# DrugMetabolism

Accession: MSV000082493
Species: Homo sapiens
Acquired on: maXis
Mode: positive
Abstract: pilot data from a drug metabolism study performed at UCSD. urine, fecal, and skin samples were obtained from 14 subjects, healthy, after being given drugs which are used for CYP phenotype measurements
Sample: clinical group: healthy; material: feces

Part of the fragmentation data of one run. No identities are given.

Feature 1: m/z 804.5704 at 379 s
<mz_values>101.094 115.072 117.087 157.119 175.130 185.117 186.122 204.151 206.142 215.144 233.174 244.165 262.202 273.189 302.213 314.205 329.198 360.250 387.236 389.234 389.262 445.278 447.297 503.323 505.332 506.335 561.363 563.380 621.411 677.438 679.475 737.498 738.507 795.543 796.541 800.524</mz_values>
<intensity_values>38 37 32 48 62 19 100 18 26 47 49 82 18 83 28 19 19 25 32 23 32 28 51 26 59 19 35 62 63 26 29 46 23 34 26 20</intensity_values>

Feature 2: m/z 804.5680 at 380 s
<mz_values>81.027 99.078 101.092 115.071 117.088 157.102 157.120 158.126 159.138 175.133 186.123 197.113 214.135 215.144 233.175 244.165 272.177 273.187 302.205 302.712 331.227 331.730 360.251 389.253 389.278 445.281 447.294 505.344 561.365 563.377 564.379 619.396 621.421 679.463 737.499 795.533</mz_values>
<intensity_values>17 28 18 32 72 31 46 19 22 61 88 19 20 100 46 71 25 75 78 19 36 15 18 33 22 26 55 28 21 47 17 15 34 24 27 18</intensity_values>

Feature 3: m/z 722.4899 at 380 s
<mz_values>439.211 495.265 496.267 551.329 552.331 607.392 608.397 609.406 663.456 664.458 665.459 685.437 686.433</mz_values>
<intensity_values>7 16 12 26 17 45 25 4 100 57 12 22 6</intensity_values>

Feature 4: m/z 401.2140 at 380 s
<mz_values>97.062 115.956 119.951 133.970 145.098 150.955 151.973 163.075 177.980 195.036 220.087 223.993 278.076 287.972 299.158 317.990 337.988 339.996 352.680 353.180 353.679 354.167 358.995 361.181 367.994 368.985 371.969 376.994 378.004 380.706 384.929 389.706 390.208 390.712 391.206 399.313</mz_values>
<intensity_values>10 10 7 7 11 11 9 8 6 8 7 6 8 8 6 7 7 9 100 34 23 12 7 7 12 8 7 8 19 9 10 15 7 8 7 23</intensity_values>

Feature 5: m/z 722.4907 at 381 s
<mz_values>383.143 439.207 495.264 496.268 551.329 552.335 607.389 608.395 609.398 663.452 664.459 665.458 685.436 686.447</mz_values>
<intensity_values>3 6 16 4 15 7 32 11 4 100 39 9 21 3</intensity_values>

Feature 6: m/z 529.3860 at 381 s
<mz_values>87.039 99.076 100.080 101.098 108.082 115.075 117.087 118.092 137.105 157.123 166.127 175.133 180.021 190.901 204.151 233.168 251.010 278.021 289.203 291.218 309.210 344.042 350.200 353.907 365.137 367.272 368.262 404.805 417.972 453.055 464.536 480.556 483.367 485.808 487.809 527.421</mz_values>
<intensity_values>25 8 12 8 43 19 100 12 18 13 18 67 7 13 12 37 8 7 9 12 12 7 9 7 15 7 7 6 10 10 10 14 7 7 7 15</intensity_values>

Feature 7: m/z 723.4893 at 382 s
<mz_values>383.142 439.204 495.267 551.327 552.331 607.394 608.394 663.454 664.459 665.461 685.434 686.444</mz_values>
<intensity_values>4 6 16 26 7 28 12 100 40 13 27 8</intensity_values>

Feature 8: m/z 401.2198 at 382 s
<mz_values>134.106 135.962 163.071 222.029 242.014 243.098 262.042 264.048 287.973 309.157 324.651 325.155 327.199 344.665 345.997 347.998 351.230 352.676 352.894 353.182 353.675 354.178 354.691 356.994 357.999 358.986 361.180 367.998 373.185 377.984 378.032 389.712 391.198 392.208 399.305 401.218</mz_values>
<intensity_values>8 8 14 9 10 8 6 6 7 8 7 10 10 14 8 15 7 100 9 19 55 19 9 10 14 9 11 16 14 9 8 13 7 7 22 12</intensity_values>

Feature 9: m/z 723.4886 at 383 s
<mz_values>383.144 439.207 495.267 496.269 551.329 552.331 553.337 607.392 608.400 663.453 664.458 665.461 685.435 686.436</mz_values>
<intensity_values>3 7 15 4 22 9 4 37 9 100 44 10 28 6</intensity_values>

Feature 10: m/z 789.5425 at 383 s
<mz_values>87.041 99.075 101.094 108.083 115.072 117.088 124.083 125.081 137.103 157.119 158.128 166.126 173.113 175.131 176.131 204.153 224.168 229.135 233.174 234.176 258.164 262.196 291.215 309.229 320.234 349.256 367.270 374.241 407.300 425.315 483.350 541.393 542.409 663.461 664.467 715.510</mz_values>
<intensity_values>30 24 22 62 44 95 26 13 67 29 21 41 11 91 9 65 15 10 100 10 11 77 57 13 9 22 25 10 9 18 21 10 10 24 12 9</intensity_values>

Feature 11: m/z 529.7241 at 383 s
<mz_values>75.040 87.042 99.077 107.964 108.083 115.072 117.087 137.104 157.118 159.136 166.128 167.131 175.133 177.137 191.887 216.183 224.169 233.172 249.040 262.205 265.892 291.216 291.723 331.915 344.035 345.695 351.167 425.326 426.312 444.802 469.805 483.349 484.011 494.334 497.797 506.349</mz_values>
<intensity_values>8 21 16 9 60 31 91 76 17 7 23 9 100 8 7 7 14 19 7 13 7 31 12 7 7 12 7 9 7 10 16 7 8 7 7 9</intensity_values>

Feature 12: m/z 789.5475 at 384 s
<mz_values>87.040 99.077 101.092 108.083 115.073 117.087 124.083 125.079 137.104 157.120 159.135 166.126 173.116 175.132 195.148 204.153 215.162 229.138 233.174 258.166 262.192 273.200 287.182 287.682 291.214 309.228 320.231 349.260 367.269 407.306 425.308 465.335 483.359 607.393 663.433 664.466</mz_values>
<intensity_values>28 21 30 59 19 61 7 13 30 15 12 23 7 85 30 24 9 7 100 11 18 7 9 7 46 14 11 29 26 8 18 6 11 10 11 7</intensity_values>

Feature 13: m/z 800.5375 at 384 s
<mz_values>81.028 99.078 115.072 117.087 157.102 157.118 175.130 177.118 186.124 206.136 215.144 233.171 244.164 264.179 272.181 273.187 291.219 299.728 302.213 331.223 389.254 445.277 447.299 448.296 503.318 505.339 561.360 563.372 621.424 622.408 679.456 737.503 757.346 777.541 795.551 800.540</mz_values>
<intensity_values>23 41 32 46 31 30 32 17 77 38 46 22 89 25 19 47 20 17 50 52 42 17 56 28 30 58 18 74 52 17 50 32 19 20 31 100</intensity_values>

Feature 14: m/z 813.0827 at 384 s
<mz_values>117.085 157.121 166.124 176.132 177.119 247.173 299.061 302.212 309.219 329.066 331.217 352.756 389.204 425.744 447.300 487.334 503.317 504.342 505.337 506.335 521.289 563.373 607.397 608.376 621.409 679.455 734.454 738.510 748.990 792.955 795.509 804.568 805.082 813.086</mz_values>
<intensity_values>33 25 41 29 29 30 39 26 31 28 61 28 26 26 61 27 26 30 74 34 26 36 35 26 38 37 31 41 31 32 34 25 29 100</intensity_values>

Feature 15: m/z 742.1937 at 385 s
<mz_values>147.085 149.042 167.048 208.036 221.083 224.067 225.047 239.093 281.047 282.049 284.968 295.103 299.061 300.062 301.064 326.964 337.103 341.014 342.019 344.971 346.983 355.070 356.060 359.031 415.039 416.033 417.034 418.027 429.094 430.094 434.297 503.108 504.112 505.110 663.463 738.761</mz_values>
<intensity_values>11 18 23 11 14 12 16 42 43 22 12 22 83 36 48 10 21 10 15 21 11 52 11 37 37 23 13 11 72 23 14 100 20 23 14 12</intensity_values>

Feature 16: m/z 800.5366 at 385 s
<mz_values>99.077 101.091 117.086 157.102 173.111 175.131 177.120 185.115 186.123 215.144 233.171 235.161 244.163 262.196 273.186 292.219 302.209 331.227 331.737 389.264 407.315 447.292 505.335 563.372 564.339 619.408 621.419 622.417 679.471 735.479 737.506 738.504 795.526 796.540 798.565 800.536</mz_values>
<intensity_values>37 36 23 31 21 47 17 22 72 60 15 13 50 11 39 14 43 13 19 27 13 41 41 41 16 25 37 16 14 26 25 12 23 18 17 100</intensity_values>

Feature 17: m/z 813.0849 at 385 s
<mz_values>152.111 175.122 186.125 221.096 255.151 274.206 288.003 310.236 311.232 321.195 331.729 337.095 355.068 365.152 367.234 371.219 389.258 414.010 429.098 458.806 488.336 523.386 525.365 537.040 608.410 619.388 663.459 670.968 679.458 795.577 798.748 809.003 809.879 813.087</mz_values>
<intensity_values>29 24 33 23 27 30 26 24 27 28 24 38 33 30 28 29 33 38 30 24 28 24 24 23 36 23 57 30 32 30 35 31 26 100</intensity_values>

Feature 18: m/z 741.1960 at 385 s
<mz_values>149.043 167.054 168.053 221.083 225.044 239.097 240.094 266.994 281.050 282.054 283.034 295.102 299.059 300.065 301.058 302.058 341.013 341.033 344.974 355.073 356.072 359.029 360.024 361.026 373.080 415.033 416.038 417.030 429.087 430.092 431.082 503.107 504.106 505.107 506.111 507.102</mz_values>
<intensity_values>19 12 5 6 14 39 11 9 23 5 8 5 100 26 18 6 5 7 10 40 11 37 7 6 8 17 15 6 42 21 8 55 35 17 10 5</intensity_values>

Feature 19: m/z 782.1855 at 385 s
<mz_values>87.041 108.082 115.075 117.090 118.091 129.089 137.096 175.133 204.145 223.066 233.177 291.216 296.103 299.060 300.057 300.827 330.010 337.099 355.069 356.079 357.066 361.024 373.108 374.097 425.310 432.127 449.045 495.281 506.106 550.127 607.388 617.485 663.466 665.419 685.130 782.186</mz_values>
<intensity_values>31 14 13 37 10 9 9 24 19 8 31 15 11 16 12 9 10 21 20 11 25 9 15 14 15 9 8 15 13 15 9 8 24 10 8 100</intensity_values>

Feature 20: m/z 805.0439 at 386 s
<mz_values>99.077 101.093 115.075 117.088 157.100 175.128 186.122 197.110 206.138 215.145 233.176 235.159 244.165 264.184 273.187 291.218 302.205 313.203 331.228 360.247 361.248 389.251 447.297 503.323 505.345 506.336 561.362 563.375 621.414 679.467 680.459 737.505 795.552 801.035 801.539 802.048</mz_values>
<intensity_values>34 23 18 61 29 54 98 15 21 100 18 22 86 21 64 15 60 18 65 24 14 70 42 22 40 20 23 34 27 45 26 25 35 26 37 15</intensity_values>

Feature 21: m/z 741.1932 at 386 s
<mz_values>147.064 149.044 167.051 175.129 221.079 225.042 239.095 240.101 281.050 282.056 283.033 283.066 299.061 300.063 301.059 302.055 313.117 341.023 344.976 355.067 355.096 356.070 357.072 359.027 360.031 361.027 371.124 415.035 417.027 429.088 430.092 431.085 503.109 504.109 505.115 506.100</mz_values>
<intensity_values>5 10 9 11 9 8 30 8 33 5 5 6 100 21 19 7 6 12 6 33 12 14 8 36 14 7 5 24 7 46 15 11 76 25 10 8</intensity_values>

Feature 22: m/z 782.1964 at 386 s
<mz_values>79.062 87.042 99.076 108.084 115.072 124.084 166.124 175.133 223.063 224.166 225.086 233.171 244.164 245.028 276.193 281.114 291.215 299.066 301.071 337.103 338.105 356.075 357.071 359.066 373.105 374.100 375.261 437.294 448.184 450.116 469.335 608.417 664.414 721.883 740.118 782.191</mz_values>
<intensity_values>11 16 16 15 14 26 8 29 10 8 8 24 8 9 12 9 11 8 8 20 10 13 22 9 21 18 11 9 9 9 8 16 9 9 13 100</intensity_values>

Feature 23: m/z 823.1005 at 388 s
<mz_values>99.077 101.093 108.083 115.073 117.088 137.105 146.110 157.118 159.137 166.122 173.120 175.130 176.134 195.153 204.155 205.154 215.165 217.179 224.170 233.173 234.181 251.185 262.196 291.217 329.231 349.260 358.266 360.126 367.265 407.301 425.309 456.795 483.354 541.395 581.423 804.387</mz_values>
<intensity_values>15 23 33 10 52 20 8 16 10 12 14 54 17 12 44 8 8 10 10 100 14 11 61 25 9 37 11 8 10 9 10 8 8 13 10 9</intensity_values>

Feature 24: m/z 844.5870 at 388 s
<mz_values>160.064 166.123 186.123 215.153 216.007 231.003 241.882 337.109 345.873 350.132 357.102 362.090 389.250 417.278 471.179 493.335 503.325 526.672 529.939 559.119 630.950 666.452 723.089 724.667 737.516 738.350 781.076 795.117 796.927 829.800 841.109 842.099 842.591 842.740 843.050 844.581</mz_values>
<intensity_values>4 4 8 4 3 3 3 11 3 5 4 3 4 3 5 4 4 3 3 3 3 3 4 5 3 3 3 4 3 4 4 6 5 3 5 100</intensity_values>

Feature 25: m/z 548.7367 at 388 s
<mz_values>87.038 108.081 109.052 117.089 148.110 157.121 162.060 166.125 175.125 176.133 177.128 188.927 189.057 203.979 215.169 232.167 233.079 233.174 234.158 265.249 265.879 296.102 303.842 305.135 313.289 313.957 338.086 338.127 349.254 412.002 417.406 502.011 508.028 526.401 546.374 546.415</mz_values>
<intensity_values>25 20 23 100 21 20 20 27 30 16 26 19 17 17 18 19 17 36 16 16 18 25 18 24 22 17 22 21 16 19 17 17 17 22 22 23</intensity_values>

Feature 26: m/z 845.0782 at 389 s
<mz_values>87.039 115.085 117.084 195.147 215.140 245.163 261.853 282.211 292.216 302.219 322.744 324.683 360.249 398.269 449.242 505.851 525.323 565.098 573.953 608.560 612.894 631.814 679.474 734.968 748.003 790.223 795.549 801.853 805.903 805.936 841.088 841.596 842.105 843.072 843.575 845.084</mz_values>
<intensity_values>3 4 3 4 3 8 5 3 3 5 3 3 3 3 3 4 4 4 3 3 4 3 3 3 4 4 3 4 4 4 10 5 4 7 35 100</intensity_values>

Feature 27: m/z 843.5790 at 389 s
<mz_values>101.092 115.071 175.133 180.118 195.021 206.138 215.138 233.155 243.149 273.185 291.205 315.089 320.155 335.269 338.233 339.212 349.253 360.253 389.273 446.290 447.293 502.989 505.342 505.373 543.400 594.906 621.407 679.476 762.527 793.549 795.546 805.357 837.687 841.119 843.575</mz_values>
<intensity_values>7 14 21 8 11 9 11 7 9 19 9 9 9 7 7 7 7 8 7 8 11 9 12 9 10 8 10 8 11 7 14 11 10 9 100</intensity_values>

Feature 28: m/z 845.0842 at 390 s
<mz_values>117.091 157.103 157.119 186.117 195.139 200.121 206.145 233.174 244.166 273.188 291.179 337.106 365.128 418.288 483.352 501.466 505.341 556.019 570.337 647.846 679.475 685.466 701.209 727.472 767.781 793.814 808.005 815.002 841.604 842.099 842.157 842.608 843.036 843.096 843.568 845.083</mz_values>
<intensity_values>2 2 3 3 2 2 2 3 2 2 2 2 2 2 2 2 2 2 3 2 2 2 3 2 2 2 2 2 2 4 3 7 2 3 23 100</intensity_values>

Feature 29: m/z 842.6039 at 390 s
<mz_values>117.088 125.080 166.125 173.070 175.135 201.111 221.157 226.996 243.159 251.182 261.170 273.189 278.252 299.152 349.260 363.175 447.292 505.328 516.661 530.394 621.417 627.265 679.425 680.450 736.258 755.293 783.992 795.586 832.683 833.590 840.125 842.607</mz_values>
<intensity_values>67 32 37 31 33 31 33 38 28 28 37 63 32 33 42 29 45 40 29 41 35 29 28 51 31 36 31 27 28 38 28 100</intensity_values>

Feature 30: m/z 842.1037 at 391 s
<mz_values>117.089 133.087 178.992 195.139 215.141 216.167 233.173 244.166 249.909 273.196 324.179 331.077 337.105 378.275 386.732 390.281 398.322 426.230 447.300 515.374 563.379 572.349 574.024 621.447 677.425 679.456 680.460 715.952 737.499 738.503 787.794 795.533 823.508 837.347 839.470 842.100</mz_values>
<intensity_values>53 49 35 34 73 38 64 62 35 34 34 45 61 34 34 39 34 35 38 38 60 32 39 45 35 49 49 49 40 39 43 36 43 34 36 100</intensity_values>

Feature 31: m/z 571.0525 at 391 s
<mz_values>155.113 156.072 157.114 166.130 174.001 176.132 204.146 232.111 243.809 253.162 267.183 290.152 300.290 305.113 337.101 358.816 358.972 359.197 365.151 368.021 387.236 415.745 430.304 453.201 455.331 459.139 459.799 494.802 501.807 505.003 545.875 561.851 571.047</mz_values>
<intensity_values>5 11 5 9 4 6 6 7 5 5 6 7 5 7 7 4 5 6 7 6 5 7 7 7 5 4 7 7 6 4 8 5 100</intensity_values>

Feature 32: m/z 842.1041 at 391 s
<mz_values>117.088 118.093 157.100 157.121 158.127 159.941 175.132 186.123 200.013 215.144 233.174 235.159 255.142 263.204 302.191 389.251 419.024 429.341 445.276 466.356 487.349 635.930 658.032 679.458 679.502 738.503 739.470 763.492 795.544 798.550 821.079 828.441 834.539 837.198 842.101</mz_values>
<intensity_values>23 39 42 19 31 29 63 40 22 24 30 27 25 21 21 41 24 20 19 24 18 18 19 50 26 27 24 23 36 20 19 33 23 20 100</intensity_values>

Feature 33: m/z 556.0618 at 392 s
<mz_values>81.027 99.078 108.082 115.074 117.090 137.105 156.092 157.104 157.120 166.121 175.129 185.117 186.126 195.150 195.805 196.091 196.150 203.104 206.138 215.145 224.173 233.174 235.163 244.161 258.192 291.226 295.280 302.717 309.228 389.242 447.291 483.362 489.810 505.335 513.858 553.285</mz_values>
<intensity_values>20 13 100 12 53 49 10 16 33 14 58 11 25 30 40 11 10 11 19 14 13 23 9 19 11 11 9 9 11 25 18 13 20 12 10 11</intensity_values>

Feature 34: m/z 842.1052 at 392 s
<mz_values>115.074 137.097 157.111 175.131 195.149 206.146 233.170 244.168 264.177 292.193 311.216 360.247 398.776 399.833 443.057 447.312 447.815 499.849 505.329 505.848 563.372 563.414 585.274 622.423 630.973 679.463 717.282 737.499 738.518 757.337 757.963 796.554 814.043 836.692 840.102 842.105</mz_values>
<intensity_values>27 15 13 28 16 37 13 15 15 13 14 15 24 13 13 14 15 13 16 15 33 17 13 19 15 14 13 21 18 15 13 15 14 14 14 100</intensity_values>

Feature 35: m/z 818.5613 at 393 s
<mz_values>81.067 87.041 99.078 101.093 108.083 115.075 117.089 118.090 137.105 157.119 159.138 166.130 173.117 175.132 176.134 195.149 204.155 224.171 231.155 233.174 234.179 251.185 253.187 262.198 291.214 309.226 320.237 349.260 349.762 367.269 425.315 465.336 541.396 542.389 599.425 657.492</mz_values>
<intensity_values>6 20 38 28 59 26 55 11 56 27 7 29 7 100 10 29 41 9 7 94 9 8 6 43 69 7 24 29 10 9 9 7 15 7 7 11</intensity_values>

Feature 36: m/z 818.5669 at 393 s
<mz_values>87.039 99.078 101.092 108.082 115.071 117.087 118.089 137.104 157.122 159.135 166.128 173.117 175.132 176.130 195.146 204.154 224.169 233.175 251.192 258.159 262.196 289.196 291.218 292.220 309.228 310.226 320.238 349.259 367.276 407.297 425.311 465.349 483.348 541.400 599.435 657.515</mz_values>
<intensity_values>25 16 35 100 41 99 9 74 27 14 49 9 83 9 28 32 18 98 11 9 60 8 55 8 16 8 13 32 26 11 16 8 24 12 18 10</intensity_values>

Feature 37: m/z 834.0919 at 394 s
<mz_values>99.076 101.092 115.071 117.088 157.103 157.120 159.136 175.131 186.123 206.137 215.146 233.174 244.166 273.186 302.206 302.712 331.227 360.253 389.250 389.773 418.292 447.292 505.336 506.343 561.356 563.379 619.399 621.418 622.417 677.439 679.461 735.483 737.501 738.503 830.064 830.560</mz_values>
<intensity_values>19 35 23 85 34 34 19 56 87 16 79 37 97 100 85 26 42 28 38 17 24 59 37 19 21 39 16 58 16 17 47 20 46 17 20 22</intensity_values>

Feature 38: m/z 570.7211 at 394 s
<mz_values>83.080 122.030 158.984 174.073 191.023 198.063 209.028 211.023 232.113 233.117 260.079 261.147 263.847 287.076 293.159 307.112 319.670 328.685 329.183 329.374 331.218 357.206 358.209 386.218 386.733 387.228 416.245 448.298 453.777 501.254 502.806 505.130 506.984 509.107 559.746 570.725</mz_values>
<intensity_values>23 11 15 27 21 18 15 12 19 18 15 24 11 17 16 11 12 40 29 11 12 15 14 18 23 14 14 15 11 15 12 13 11 16 18 100</intensity_values>

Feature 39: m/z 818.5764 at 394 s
<mz_values>87.039 99.074 101.091 108.082 115.071 117.088 133.085 137.104 146.111 157.119 159.136 166.128 175.131 176.134 195.150 200.126 204.154 216.168 224.171 229.131 231.157 233.174 234.180 262.198 291.218 291.720 299.058 300.220 321.267 337.110 349.260 407.297 483.344 541.354 599.431 657.483</mz_values>
<intensity_values>30 14 40 55 54 72 8 46 15 39 12 44 100 10 19 13 39 10 13 10 17 93 10 36 55 16 7 9 9 18 18 11 14 9 10 9</intensity_values>

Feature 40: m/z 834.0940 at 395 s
<mz_values>81.026 99.078 101.092 115.070 117.088 157.100 157.118 159.134 175.132 186.122 206.137 215.145 233.176 235.159 244.167 273.185 302.208 302.710 331.228 360.248 389.265 418.292 447.295 505.337 563.379 621.423 622.424 677.441 679.469 680.463 735.493 737.502 738.510 795.539 830.061 830.555</mz_values>
<intensity_values>19 31 35 12 46 41 21 13 38 62 13 81 44 16 72 100 62 17 46 28 29 12 26 29 33 39 12 12 29 15 13 44 15 26 26 15</intensity_values>
